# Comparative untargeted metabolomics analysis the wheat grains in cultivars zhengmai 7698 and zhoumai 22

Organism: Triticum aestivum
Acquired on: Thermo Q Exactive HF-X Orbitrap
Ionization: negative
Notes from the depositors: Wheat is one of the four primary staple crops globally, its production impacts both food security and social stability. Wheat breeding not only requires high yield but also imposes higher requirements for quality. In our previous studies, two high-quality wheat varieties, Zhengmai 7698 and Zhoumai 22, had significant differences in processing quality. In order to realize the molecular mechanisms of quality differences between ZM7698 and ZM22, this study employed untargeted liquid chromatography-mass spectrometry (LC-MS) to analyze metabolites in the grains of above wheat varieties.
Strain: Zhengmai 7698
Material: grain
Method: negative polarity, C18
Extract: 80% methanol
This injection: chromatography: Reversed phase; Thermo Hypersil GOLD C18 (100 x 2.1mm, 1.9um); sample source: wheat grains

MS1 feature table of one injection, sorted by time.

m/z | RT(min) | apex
189.0043 | 1.28 | 5.2e6
352.8442 | 1.28 | 4.9e6
336.6916 | 1.28 | 4.7e6
256.7671 | 1.28 | 4.7e6
260.7615 | 1.28 | 4.0e6
430.7711 | 1.28 | 3.6e6
426.7766 | 1.28 | 3.6e6
502.7067 | 1.28 | 3.5e6
504.7042 | 1.28 | 3.1e6
184.8309 | 1.28 | 3.1e6
408.6267 | 1.28 | 2.8e6
316.7229 | 1.28 | 2.8e6
676.8116 | 1.28 | 2.7e6
406.6294 | 1.28 | 2.6e6
356.8388 | 1.28 | 2.5e6
318.7201 | 1.28 | 2.4e6
623.0259 | 1.28 | 2.1e6
696.9586 | 1.28 | 1.9e6
191.0014 | 1.28 | 1.8e6
314.7261 | 1.28 | 1.6e6
547.0956 | 1.28 | 1.5e6
604.8760 | 1.28 | 1.5e6
467.7142 | 1.28 | 1.4e6
262.7588 | 1.28 | 1.4e6
770.8913 | 1.28 | 1.3e6
209.0807 | 1.28 | 1.3e6
186.8283 | 1.28 | 1.3e6
432.6537 | 1.28 | 1.1e6
167.0221 | 1.28 | 6.5e6
243.9186 | 1.28 | 6.1e6
600.8813 | 1.28 | 6.0e6
112.8948 | 1.28 | 5.7e6
598.8840 | 1.28 | 4.4e6
602.8788 | 1.28 | 4.1e6
674.8139 | 1.28 | 3.6e6
586.9514 | 1.28 | 3.1e6
266.9791 | 1.28 | 3.1e6
245.9160 | 1.28 | 3.1e6
621.0285 | 1.28 | 2.9e6
169.9854 | 1.28 | 2.8e6
317.8513 | 1.28 | 2.8e6
182.8337 | 1.28 | 2.8e6
319.8487 | 1.28 | 2.7e6
394.6972 | 1.28 | 2.5e6
320.7645 | 1.28 | 2.4e6
393.7812 | 1.28 | 2.4e6
169.0192 | 1.28 | 2.3e6
318.7673 | 1.28 | 2.2e6
406.9918 | 1.28 | 1.9e6
391.7840 | 1.28 | 1.8e6
867.0689 | 1.28 | 1.7e6
396.6942 | 1.28 | 1.7e6
586.0355 | 1.28 | 1.7e6
392.7005 | 1.28 | 1.6e6
302.0398 | 1.28 | 1.5e6
694.9613 | 1.28 | 1.4e6
793.1354 | 1.28 | 1.3e6
289.9786 | 1.28 | 1.2e6
490.7746 | 1.28 | 1.2e6
194.0665 | 1.28 | 1.2e6
227.9445 | 1.28 | 1.2e6
414.8443 | 1.28 | 1.2e6
355.8257 | 1.28 | 1.1e6
246.8320 | 1.28 | 1.1e6
322.7621 | 1.28 | 1.1e6
469.7114 | 1.28 | 1.1e6
588.0327 | 1.28 | 1.1e6
395.7786 | 1.28 | 1.1e6
465.7162 | 1.28 | 1.1e6
659.9682 | 1.28 | 1.0e6
530.9429 | 1.28 | 1.0e6
205.9623 | 1.29 | 6.4e6
455.0125 | 1.29 | 6.2e6
124.0063 | 1.29 | 4.6e6
158.8459 | 1.29 | 3.4e6
207.9596 | 1.29 | 2.7e6
205.8392 | 1.29 | 2.6e6
287.9813 | 1.29 | 2.6e6
588.9486 | 1.29 | 2.5e6
207.8363 | 1.29 | 2.2e6
303.0236 | 1.29 | 2.1e6
869.0657 | 1.29 | 1.9e6
244.8346 | 1.29 | 1.6e6
378.9355 | 1.29 | 1.5e6
429.0209 | 1.29 | 1.3e6
157.8621 | 1.29 | 1.3e6
710.0149 | 1.29 | 1.2e6
379.8518 | 1.29 | 1.1e6
795.1323 | 1.29 | 1.0e6
271.1036 | 1.30 | 7.3e6
513.0185 | 1.30 | 6.6e6
193.8150 | 1.30 | 5.3e6
172.8986 | 1.30 | 4.2e6
115.0024 | 1.30 | 3.7e6
132.9452 | 1.30 | 2.8e6
495.0082 | 1.30 | 2.3e6
132.8668 | 1.30 | 2.1e6
515.8674 | 1.30 | 2.1e6
267.9631 | 1.30 | 2.0e6
189.9883 | 1.30 | 1.9e6
140.0107 | 1.30 | 1.6e6
634.0835 | 1.30 | 1.6e6
636.0801 | 1.30 | 1.3e6
134.8640 | 1.30 | 1.3e6
127.0502 | 1.30 | 1.3e6
122.9841 | 1.30 | 1.1e6
435.0440 | 1.30 | 1.1e6
209.8334 | 1.30 | 1.0e6
261.0381 | 1.31 | 7.4e6
257.9342 | 1.31 | 6.5e6
171.0055 | 1.31 | 5.5e6
231.0273 | 1.31 | 4.9e6
366.0047 | 1.31 | 4.5e6
283.0671 | 1.31 | 4.2e6
220.0321 | 1.31 | 4.1e6
708.1215 | 1.31 | 4.0e6
710.1186 | 1.31 | 3.2e6
228.0639 | 1.31 | 3.2e6
389.1330 | 1.31 | 3.1e6
279.0665 | 1.31 | 3.0e6
368.0018 | 1.31 | 2.7e6
318.9756 | 1.31 | 2.6e6
439.9374 | 1.31 | 2.6e6
232.9022 | 1.31 | 2.6e6
259.9316 | 1.31 | 2.5e6
441.9347 | 1.31 | 2.5e6
367.0650 | 1.31 | 2.3e6
269.0879 | 1.31 | 2.2e6
268.9836 | 1.31 | 2.0e6
280.0356 | 1.31 | 1.9e6
657.0610 | 1.31 | 1.8e6
154.9273 | 1.31 | 1.7e6
428.0053 | 1.31 | 1.6e6
316.0122 | 1.31 | 1.5e6
320.9718 | 1.31 | 1.5e6
174.0449 | 1.31 | 1.5e6
243.0275 | 1.31 | 1.5e6
162.0400 | 1.31 | 1.5e6
378.9973 | 1.31 | 1.4e6
513.8700 | 1.31 | 1.4e6
418.1116 | 1.31 | 1.3e6
203.7986 | 1.31 | 1.1e6
219.9780 | 1.32 | 5.9e6
184.0011 | 1.32 | 5.0e6
247.0587 | 1.32 | 4.2e6
381.0985 | 1.32 | 4.0e6
211.0819 | 1.32 | 3.9e6
560.1513 | 1.32 | 3.8e6
129.0180 | 1.32 | 3.8e6
220.0225 | 1.32 | 3.8e6
300.0490 | 1.32 | 3.5e6
313.1253 | 1.32 | 3.3e6
255.0720 | 1.32 | 3.1e6
307.1146 | 1.32 | 2.2e6
273.0381 | 1.32 | 1.8e6
558.1676 | 1.32 | 1.4e6
464.1177 | 1.32 | 1.2e6
227.0769 | 1.33 | 7.8e6
271.0494 | 1.33 | 7.7e6
219.0982 | 1.33 | 7.6e6
338.0664 | 1.33 | 6.9e6
228.0545 | 1.33 | 5.1e6
118.0498 | 1.33 | 3.6e6
347.1194 | 1.33 | 3.4e6
124.9903 | 1.33 | 3.1e6
163.0603 | 1.33 | 3.0e6
343.1246 | 1.33 | 2.9e6
250.0931 | 1.33 | 2.4e6
182.9962 | 1.33 | 1.8e6
176.0556 | 1.33 | 1.8e6
138.9695 | 1.33 | 1.7e6
696.1885 | 1.33 | 1.6e6
260.0886 | 1.33 | 1.5e6
335.0752 | 1.33 | 1.2e6
613.0712 | 1.34 | 8.2e6
415.1457 | 1.34 | 7.9e6
615.0680 | 1.34 | 6.7e6
495.1122 | 1.34 | 5.9e6
379.0711 | 1.34 | 5.5e6
556.1643 | 1.34 | 3.8e6
114.0297 | 1.34 | 3.0e6
453.1013 | 1.34 | 3.0e6
256.0592 | 1.34 | 3.0e6
221.5155 | 1.34 | 2.9e6
517.1641 | 1.34 | 2.7e6
623.1036 | 1.34 | 2.1e6
537.1680 | 1.34 | 7.6e6
722.1999 | 1.34 | 7.4e6
474.1466 | 1.34 | 7.4e6
656.2166 | 1.34 | 6.8e6
998.3337 | 1.34 | 6.8e6
1025.2960 | 1.34 | 6.4e6
538.9009 | 1.34 | 5.1e6
1160.3859 | 1.34 | 4.9e6
587.1596 | 1.34 | 4.4e6
1277.4642 | 1.34 | 4.3e6
379.0538 | 1.34 | 4.2e6
679.2171 | 1.34 | 3.8e6
539.3609 | 1.34 | 3.8e6
603.1440 | 1.34 | 3.7e6
437.0969 | 1.34 | 3.4e6
349.0904 | 1.34 | 3.2e6
1187.3481 | 1.34 | 3.0e6
1027.2973 | 1.34 | 2.9e6
599.1495 | 1.34 | 2.8e6
657.1649 | 1.34 | 2.8e6
644.2181 | 1.34 | 2.5e6
143.0340 | 1.34 | 1.7e6
378.9437 | 1.35 | 2.3e6
749.2125 | 1.35 | 2.2e6
152.9854 | 1.35 | 2.1e6
134.7844 | 1.35 | 2.0e6
279.0389 | 1.35 | 2.0e6
499.1710 | 1.35 | 1.9e6
313.1143 | 1.35 | 1.7e6
541.3658 | 1.35 | 1.4e6
337.0779 | 1.36 | 7.2e6
341.0774 | 1.36 | 6.1e6
132.9840 | 1.36 | 5.2e6
190.9688 | 1.36 | 4.6e6
191.0062 | 1.36 | 4.2e6
499.1529 | 1.36 | 3.9e6
812.2680 | 1.36 | 3.1e6
133.0003 | 1.36 | 2.3e6
189.0875 | 1.36 | 2.3e6
547.1882 | 1.36 | 2.0e6
308.0813 | 1.36 | 1.9e6
154.9976 | 1.36 | 1.8e6
441.0902 | 1.36 | 1.8e6
477.1475 | 1.37 | 7.9e6
521.1723 | 1.37 | 5.9e6
806.2712 | 1.37 | 4.2e6
486.1471 | 1.37 | 3.9e6
688.1717 | 1.37 | 3.6e6
285.0651 | 1.37 | 3.5e6
865.2424 | 1.37 | 3.5e6
691.1856 | 1.37 | 3.1e6
503.2313 | 1.37 | 2.7e6
565.1620 | 1.37 | 2.5e6
545.2199 | 1.37 | 2.4e6
379.2166 | 1.37 | 1.9e6
134.7872 | 1.37 | 1.9e6
831.2618 | 1.37 | 1.8e6
327.0933 | 1.38 | 8.0e6
297.0827 | 1.38 | 7.7e6
1205.3593 | 1.38 | 7.7e6
221.5210 | 1.38 | 7.1e6
873.2726 | 1.38 | 6.7e6
193.0711 | 1.38 | 4.9e6
177.0397 | 1.38 | 4.1e6
144.0292 | 1.38 | 3.1e6
665.1482 | 1.38 | 2.8e6
195.0327 | 1.38 | 2.8e6
648.2470 | 1.38 | 2.5e6
371.1195 | 1.38 | 2.4e6
553.1875 | 1.38 | 1.8e6
696.2271 | 1.38 | 1.8e6
143.0451 | 1.38 | 1.3e6
850.2258 | 1.39 | 8.2e6
119.0337 | 1.39 | 6.0e6
113.0231 | 1.39 | 4.7e6
485.1513 | 1.39 | 4.2e6
269.0769 | 1.39 | 3.3e6
875.2873 | 1.39 | 3.3e6
624.2075 | 1.39 | 3.3e6
544.1439 | 1.39 | 3.1e6
188.0558 | 1.39 | 3.0e6
578.1943 | 1.39 | 2.9e6
1161.3863 | 1.39 | 2.9e6
163.0239 | 1.39 | 2.7e6
376.9577 | 1.39 | 2.3e6
175.0241 | 1.39 | 2.3e6
615.1529 | 1.39 | 2.2e6
311.0984 | 1.39 | 2.2e6
1197.3768 | 1.39 | 2.0e6
137.2916 | 1.39 | 1.8e6
684.2640 | 1.39 | 1.8e6
338.0811 | 1.39 | 1.5e6
115.9239 | 1.39 | 1.2e6
810.2464 | 1.40 | 8.0e6
714.2398 | 1.40 | 6.7e6
990.3221 | 1.40 | 6.7e6
933.2944 | 1.40 | 6.3e6
447.1360 | 1.40 | 6.1e6
619.1732 | 1.40 | 5.6e6
648.1988 | 1.40 | 4.8e6
491.1618 | 1.40 | 4.5e6
204.0872 | 1.40 | 4.3e6
217.0350 | 1.40 | 4.1e6
235.0456 | 1.40 | 3.9e6
693.2104 | 1.40 | 3.8e6
502.9429 | 1.40 | 3.5e6
567.1609 | 1.40 | 3.2e6
611.1935 | 1.40 | 3.0e6
695.1893 | 1.40 | 2.9e6
1035.3261 | 1.40 | 2.7e6
743.2461 | 1.40 | 1.9e6
534.1756 | 1.40 | 1.8e6
331.0671 | 1.40 | 1.8e6
398.1305 | 1.40 | 1.8e6
192.0275 | 1.40 | 1.7e6
723.1733 | 1.40 | 1.6e6
357.0859 | 1.40 | 1.4e6
295.1033 | 1.41 | 7.5e6
111.9284 | 1.41 | 6.2e6
221.0299 | 1.41 | 5.3e6
595.1887 | 1.41 | 4.2e6
112.0374 | 1.41 | 4.1e6
549.4057 | 1.41 | 3.3e6
145.0132 | 1.41 | 3.3e6
203.1032 | 1.41 | 3.2e6
243.0620 | 1.41 | 2.9e6
471.1547 | 1.41 | 2.4e6
727.2152 | 1.41 | 2.3e6
325.1142 | 1.41 | 2.2e6
131.0339 | 1.41 | 2.1e6
129.9321 | 1.41 | 2.0e6
137.2943 | 1.41 | 1.8e6
684.1943 | 1.41 | 1.8e6
218.0666 | 1.41 | 1.8e6
267.0660 | 1.41 | 1.7e6
1349.4472 | 1.41 | 1.7e6
519.1566 | 1.41 | 1.7e6
129.9347 | 1.41 | 1.5e6
209.0118 | 1.41 | 1.3e6
503.3708 | 1.42 | 6.6e6
113.0230 | 1.42 | 5.5e6
695.2253 | 1.42 | 4.1e6
967.3164 | 1.42 | 3.3e6
637.2166 | 1.42 | 3.0e6
230.0667 | 1.42 | 3.0e6
112.0399 | 1.42 | 2.6e6
1047.3114 | 1.42 | 2.6e6
125.7901 | 1.42 | 2.6e6
192.0588 | 1.42 | 2.5e6
707.2727 | 1.42 | 2.4e6
125.7928 | 1.42 | 2.4e6
1275.4065 | 1.42 | 2.3e6
445.1831 | 1.42 | 2.1e6
874.2759 | 1.42 | 2.1e6
1291.4209 | 1.42 | 1.9e6
187.0241 | 1.42 | 1.8e6
274.0934 | 1.42 | 1.6e6
119.0320 | 1.42 | 1.6e6
1308.9029 | 1.42 | 1.5e6
502.1785 | 1.42 | 1.4e6
741.2279 | 1.42 | 1.2e6
1331.4343 | 1.43 | 8.0e6
1313.4257 | 1.43 | 6.3e6
144.0445 | 1.43 | 5.8e6
786.2597 | 1.43 | 3.7e6
561.1676 | 1.43 | 3.5e6
471.1360 | 1.43 | 3.5e6
1011.3416 | 1.43 | 3.4e6
1026.2999 | 1.43 | 2.9e6
223.0279 | 1.43 | 2.7e6
350.0881 | 1.43 | 2.6e6
489.1462 | 1.43 | 2.2e6
801.2501 | 1.43 | 2.2e6
825.2542 | 1.43 | 2.1e6
1493.4855 | 1.43 | 2.1e6
1315.4290 | 1.43 | 2.0e6
1187.3443 | 1.43 | 2.0e6
531.2034 | 1.43 | 1.8e6
549.2736 | 1.43 | 1.8e6
112.1490 | 1.43 | 1.7e6
849.2898 | 1.43 | 1.6e6
221.5254 | 1.44 | 6.1e6
132.9849 | 1.44 | 4.3e6
740.2478 | 1.44 | 4.0e6
308.0723 | 1.44 | 3.5e6
787.2553 | 1.44 | 3.1e6
668.2240 | 1.44 | 2.8e6
611.1448 | 1.44 | 2.5e6
693.2571 | 1.44 | 2.4e6
116.0058 | 1.44 | 2.1e6
160.0606 | 1.44 | 2.1e6
1106.3099 | 1.44 | 1.7e6
341.4323 | 1.44 | 1.5e6
340.9924 | 1.45 | 6.3e6
653.2154 | 1.45 | 3.2e6
1475.4784 | 1.45 | 2.6e6
548.9222 | 1.45 | 2.5e6
794.2583 | 1.45 | 1.9e6
502.5751 | 1.45 | 1.7e6
251.0772 | 1.45 | 1.5e6
848.2874 | 1.46 | 6.0e6
341.2202 | 1.46 | 5.7e6
323.0984 | 1.46 | 5.0e6
344.1167 | 1.46 | 4.5e6
197.0449 | 1.46 | 2.1e6
133.0938 | 1.46 | 1.0e6
241.0351 | 1.47 | 4.5e6
153.0547 | 1.47 | 3.6e6
528.1569 | 1.47 | 2.8e6
827.1988 | 1.47 | 2.7e6
340.7808 | 1.47 | 2.0e6
211.0705 | 1.47 | 1.7e6
112.9844 | 1.48 | 7.5e6
502.9524 | 1.48 | 4.9e6
